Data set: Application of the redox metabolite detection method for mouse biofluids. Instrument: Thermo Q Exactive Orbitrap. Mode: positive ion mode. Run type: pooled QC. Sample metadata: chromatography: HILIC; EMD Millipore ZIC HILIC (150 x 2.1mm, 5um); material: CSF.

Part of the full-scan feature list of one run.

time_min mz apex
16.79 250.891 1.3e4
16.82 375.925 3.2e4
16.82 453.902 2.3e4
16.82 107.085 1.6e4
16.82 101.096 1.6e4
16.82 145.019 1.5e4
16.82 255.231 1.5e4
16.82 154.948 1.3e4
16.82 353.918 1.3e4
16.84 434.831 1.7e4
16.84 198.112 1.6e4
16.84 302.868 1.4e4
16.87 199.000 1.8e4
16.89 224.185 2.1e4
16.89 329.955 1.7e4
16.89 203.993 1.3e4
16.89 164.079 1.3e4
16.89 109.065 1.2e4
16.89 276.990 1.1e4
16.92 144.043 1.5e4
16.92 207.174 1.4e4
16.92 84.044 1.4e4
16.97 185.092 3.2e4
16.97 140.107 2.2e4
16.97 125.038 2.0e4
16.97 193.159 1.9e4
16.97 213.148 1.6e4
16.97 124.076 1.6e4
16.99 142.086 2.5e4
16.99 532.383 1.7e4
16.99 230.175 1.5e4
16.99 261.946 1.3e4
16.99 173.165 1.3e4
17.02 269.004 1.8e4
17.02 183.174 1.3e4
17.02 234.967 1.3e4
17.02 126.066 1.2e4
17.04 98.984 4.0e4
17.04 157.086 2.8e4
17.04 335.906 2.6e4
17.04 200.201 2.5e4
17.04 326.146 2.1e4
17.04 178.956 1.6e4
17.04 131.162 1.4e4
17.04 211.133 1.4e4
17.04 144.175 1.0e4
17.07 197.117 2.0e4
17.07 288.195 2.0e4
17.07 334.960 1.9e4
17.07 181.159 1.9e4
17.09 219.971 1.8e4
17.09 161.132 1.3e4
17.09 108.081 1.3e4
17.12 360.863 2.1e4
17.12 317.149 1.6e4
17.12 194.154 1.5e4
17.12 133.086 1.5e4
17.12 150.128 1.3e4
17.12 377.933 1.2e4
17.14 370.981 2.7e4
17.14 149.096 1.9e4
17.14 353.918 1.8e4
17.14 175.131 1.7e4
17.14 235.154 1.7e4
17.14 155.982 1.7e4
17.14 201.148 1.7e4
17.14 166.086 1.5e4
17.14 166.064 1.5e4
17.14 112.039 1.5e4
17.14 223.169 1.5e4
17.14 137.071 1.2e4
17.14 215.128 1.2e4
17.14 140.117 1.1e4
17.17 352.910 1.7e4
17.17 297.082 1.4e4
17.19 335.944 2.2e4
17.19 139.087 1.6e4
17.19 212.164 1.6e4
17.19 204.087 1.5e4
17.19 231.159 1.5e4
17.19 100.039 1.2e4
17.22 112.076 2.0e4
17.22 274.959 2.0e4
17.22 440.874 1.9e4
17.22 276.940 1.6e4
17.22 198.112 1.5e4
17.22 154.948 1.5e4
17.22 202.144 1.3e4
17.22 380.241 1.3e4
17.22 183.169 1.2e4
17.24 129.066 1.9e4
17.24 127.050 1.4e4
17.24 197.117 1.4e4
17.24 304.936 1.2e4
17.24 129.102 1.1e4
17.27 203.183 2.2e4
17.27 482.404 1.3e4
17.29 250.994 3.6e4
17.29 185.117 3.1e4
17.29 400.350 1.5e4
